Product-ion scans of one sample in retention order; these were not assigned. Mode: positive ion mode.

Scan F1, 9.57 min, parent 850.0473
x 109.1039, y 8 / x 163.1452, y 8 / x 165.9389, y 8 / x 185.9464, y 8 / x 186.1232, y 9 / x 212.9126, y 8 / x 228.9072, y 7 / x 248.9219, y 10 / x 263.2395, y 13 / x 299.9235, y 10 / x 359.9504, y 10 / x 675.9864, y 10 / x 808.0049, y 100 / x 809.0101, y 18

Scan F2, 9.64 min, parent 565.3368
x 125.0951, y 5 / x 199.0964, y 5 / x 209.1212, y 5 / x 262.2576, y 5 / x 280.2634, y 5 / x 282.2820, y 10 / x 283.2846, y 6 / x 299.3089, y 6 / x 302.3083, y 6 / x 309.3337, y 6 / x 310.3133, y 28 / x 311.3187, y 6 / x 327.3365, y 15 / x 565.3366, y 100

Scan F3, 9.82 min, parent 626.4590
x 87.0440, y 30 / x 99.0806, y 30 / x 101.0961, y 11 / x 108.0862, y 69 / x 115.0745, y 21 / x 117.0910, y 100 / x 118.0953, y 9 / x 137.1057, y 26 / x 157.1230, y 17 / x 175.1347, y 39 / x 176.1400, y 8 / x 233.1765, y 10 / x 291.2198, y 6 / x 623.0318, y 9

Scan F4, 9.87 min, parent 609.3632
x 118.0849, y 3 / x 139.0755, y 3 / x 141.1119, y 3 / x 147.0711, y 5 / x 207.1772, y 4 / x 220.2131, y 3 / x 225.0407, y 5 / x 228.9067, y 4 / x 246.0697, y 3 / x 257.1345, y 3 / x 271.1500, y 5 / x 303.9272, y 4 / x 422.1049, y 4 / x 609.3641, y 100

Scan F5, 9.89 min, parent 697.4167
x 117.9618, y 3 / x 133.1059, y 3 / x 151.1115, y 3 / x 200.0666, y 4 / x 221.0848, y 4 / x 227.0310, y 4 / x 271.1349, y 3 / x 285.1133, y 4 / x 293.3187, y 4 / x 351.1674, y 4 / x 413.2657, y 3 / x 651.4253, y 5 / x 695.5715, y 4 / x 697.4129, y 100

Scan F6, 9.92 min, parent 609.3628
x 95.0890, y 4 / x 99.0433, y 4 / x 145.1032, y 5 / x 150.1360, y 4 / x 163.0748, y 5 / x 195.0913, y 4 / x 275.1257, y 4 / x 315.1474, y 4 / x 388.3671, y 5 / x 450.8506, y 4 / x 505.3340, y 4 / x 537.2534, y 5 / x 563.5558, y 4 / x 609.3651, y 100

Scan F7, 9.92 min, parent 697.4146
x 119.0867, y 5 / x 129.0558, y 5 / x 132.1032, y 8 / x 133.0844, y 7 / x 147.1224, y 6 / x 206.1145, y 7 / x 273.1292, y 6 / x 279.1314, y 5 / x 359.1775, y 9 / x 407.3169, y 5 / x 475.2810, y 5 / x 648.1156, y 5 / x 695.5126, y 6 / x 697.4138, y 100

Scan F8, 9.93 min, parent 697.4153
x 196.1717, y 5 / x 243.1215, y 7 / x 271.1106, y 8 / x 271.1514, y 8 / x 281.2058, y 5 / x 290.0918, y 9 / x 342.2088, y 5 / x 387.1093, y 5 / x 401.2477, y 6 / x 411.2218, y 7 / x 411.3749, y 6 / x 448.2309, y 5 / x 695.5846, y 5 / x 697.4134, y 100

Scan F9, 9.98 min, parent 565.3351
x 83.0872, y 8 / x 101.0609, y 5 / x 111.0836, y 5 / x 165.1630, y 4 / x 179.9707, y 4 / x 183.1033, y 4 / x 247.2451, y 4 / x 264.2690, y 10 / x 265.2524, y 27 / x 282.2804, y 9 / x 310.3082, y 16 / x 547.5052, y 5 / x 547.5434, y 4 / x 565.3374, y 100

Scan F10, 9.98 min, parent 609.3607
x 88.0680, y 4 / x 171.0653, y 5 / x 181.0831, y 7 / x 209.1106, y 4 / x 213.1327, y 4 / x 245.9541, y 4 / x 271.1548, y 7 / x 273.2009, y 4 / x 288.8369, y 4 / x 293.7864, y 6 / x 437.3403, y 5 / x 438.1894, y 4 / x 549.2132, y 5 / x 609.3621, y 100

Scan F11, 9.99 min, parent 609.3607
x 95.0864, y 6 / x 148.1218, y 4 / x 161.1037, y 4 / x 199.0930, y 4 / x 208.1334, y 5 / x 235.0860, y 4 / x 237.1129, y 6 / x 238.9429, y 4 / x 267.1216, y 4 / x 337.1655, y 4 / x 359.1661, y 4 / x 497.2317, y 6 / x 605.3741, y 4 / x 609.3595, y 100

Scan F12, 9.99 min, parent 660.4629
x 81.0322, y 51 / x 117.0925, y 79 / x 186.1246, y 72 / x 215.1461, y 60 / x 313.1994, y 66 / x 351.2331, y 47 / x 380.2458, y 93 / x 389.2527, y 74 / x 438.2857, y 100 / x 447.2958, y 95 / x 467.8096, y 59 / x 496.3326, y 38 / x 525.3530, y 39 / x 554.3752, y 66

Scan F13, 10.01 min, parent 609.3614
x 99.0813, y 4 / x 109.0624, y 3 / x 178.0960, y 4 / x 183.0629, y 4 / x 190.9048, y 3 / x 210.0860, y 4 / x 216.9258, y 4 / x 295.1512, y 3 / x 327.1573, y 3 / x 338.7601, y 4 / x 451.2310, y 4 / x 553.4191, y 3 / x 607.5221, y 4 / x 609.3627, y 100

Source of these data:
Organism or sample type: Homo sapiens
Instrument: maXis
Preparation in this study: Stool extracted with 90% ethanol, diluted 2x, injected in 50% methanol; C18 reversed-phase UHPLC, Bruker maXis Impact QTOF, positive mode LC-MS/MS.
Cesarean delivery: No
Extract: 90% ethanol
Clinical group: rotavirus vaccine non-responder
Treatment: antibiotic use: <1 week
Material: stool
Study: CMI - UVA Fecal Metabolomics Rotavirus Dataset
